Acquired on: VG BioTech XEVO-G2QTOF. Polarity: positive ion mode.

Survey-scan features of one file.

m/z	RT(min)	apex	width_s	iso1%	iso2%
741.437	5.00	4.8e2	4	-	-
255.221	5.04	8.3e1	5	-	-
273.217	5.05	1.4e2	2	-	-
903.488	5.06	7.9e2	2	45	-
256.214	5.06	6.3e1	5	-	-
633.235	5.13	1.3e2	2	-	-
511.197	5.21	9.8e1	7	-	-
510.174	5.25	3.0e2	4	-	-
491.153	5.26	1.5e2	2	-	-
509.179	5.27	1.4e3	3	30	-
491.167	5.27	2.0e2	4	-	-
171.083	5.27	1.1e2	4	-	-
473.162	5.28	1.1e2	4	-	-
493.199	5.34	1.1e2	3	-	-
493.187	5.34	2.5e2	4	20	-
494.182	5.34	1.3e2	3	-	-
475.164	5.34	1.2e2	4	-	-
475.194	5.34	4.5e1	5	-	-
591.154	5.35	4.0e2	4	31	-
592.166	5.35	1.2e2	4	-	-
566.218	5.44	1.4e2	1	-	-
565.216	5.45	2.2e2	1	-	-
565.200	5.45	2.3e2	2	-	-
421.231	5.45	2.6e1	1	-	-
171.081	5.45	4.1e1	2	-	-
533.213	5.47	7.8e1	4	-	-
551.232	5.48	4.4e1	2	-	-
533.230	5.48	7.2e1	2	-	-
527.192	5.58	8.4e2	4	21	-
481.184	5.58	1.4e2	3	-	-
528.178	5.58	6.4e1	4	-	-
491.156	5.59	8.9e1	1	-	-
528.215	5.59	5.8e1	2	-	-
509.170	5.61	1.0e2	5	-	-
588.267	5.66	8.7e1	1	-	-
509.172	5.71	8.2e1	3	-	-
511.189	5.74	1.6e2	3	-	-
598.200	5.80	2.3e2	1	-	-
597.205	5.80	4.6e2	4	-	-
125.061	5.80	3.8e1	1	-	-
598.193	5.80	1.1e2	1	-	-
598.220	5.80	1.3e2	1	-	-
481.223	5.81	1.1e2	1	-	-
153.094	5.81	3.7e1	1	-	-
453.224	5.81	7.7e1	2	-	-
463.209	5.83	4.2e1	2	-	-
598.206	5.83	2.0e2	1	-	-
417.207	5.83	5.2e1	2	-	-
579.196	5.83	8.1e1	1	-	-
610.177	5.89	7.3e1	6	-	-
493.192	5.90	1.1e2	5	-	-
494.194	5.90	7.8e1	3	-	-
611.163	5.90	6.8e1	5	-	-
483.201	5.91	1.2e3	5	49	-
609.164	5.91	5.6e2	4	-	-
465.182	5.91	1.2e2	3	-	-
493.184	5.92	2.5e2	3	-	-
447.186	5.92	8.0e1	3	-	-
475.176	5.93	1.1e2	3	-	-
494.180	5.93	8.2e1	4	-	-
466.182	5.95	5.0e1	3	-	-
569.249	5.99	9.9e1	4	-	-
634.311	6.18	1.3e2	1	-	-
171.081	6.35	8.4e1	2	-	-
509.175	6.36	5.4e2	2	42	-
493.186	6.65	1.4e2	4	-	-
494.192	6.65	8.2e1	4	-	-
287.191	6.75	9.5e1	2	-	-
533.215	6.91	1.9e2	3	-	-
494.189	7.72	1.5e2	2	13	-
475.171	7.73	1.0e2	1	-	-
451.182	7.73	5.3e1	3	-	-
475.195	7.73	3.6e1	2	-	-
451.168	7.74	6.8e1	4	-	-
511.198	7.75	9.0e2	4	46	-
493.185	7.75	4.3e2	4	-	-
95.087	10.94	8.5e1	6	-	-
106.905	11.13	1.2e2	3	-	-
147.930	11.21	1.9e2	10	-	-
108.904	11.25	1.1e2	22	-	-
149.931	11.43	2.2e2	19	-	-
147.929	11.71	1.5e2	9	-	-
149.929	11.75	3.2e2	9	-	-
147.932	11.78	1.8e2	9	-	-
149.933	11.81	1.3e2	4	-	-
338.340	11.91	3.2e2	2	-	-
106.904	12.02	8.8e1	5	-	-
108.900	12.07	7.1e1	5	-	-
147.933	12.10	1.6e2	3	-	-
106.906	12.11	8.1e1	2	-	-
108.904	12.21	9.6e1	8	-	-
149.930	12.22	1.9e2	5	-	-
149.935	12.25	1.8e2	7	-	-
147.933	12.34	1.5e2	4	-	-
108.903	12.45	9.1e1	6	-	-
108.905	12.51	5.1e1	7	-	-
147.932	12.54	2.1e2	5	-	-
147.931	12.67	1.2e2	6	-	-
108.902	12.68	7.2e1	6	-	-
97.965	13.20	6.9e1	7	-	-
97.970	13.21	1.2e2	3	-	-
96.959	13.24	7.2e1	4	-	-
97.968	13.41	4.6e1	9	-	-
97.967	13.95	3.7e1	4	-	-
97.966	14.15	2.9e1	3	-	-
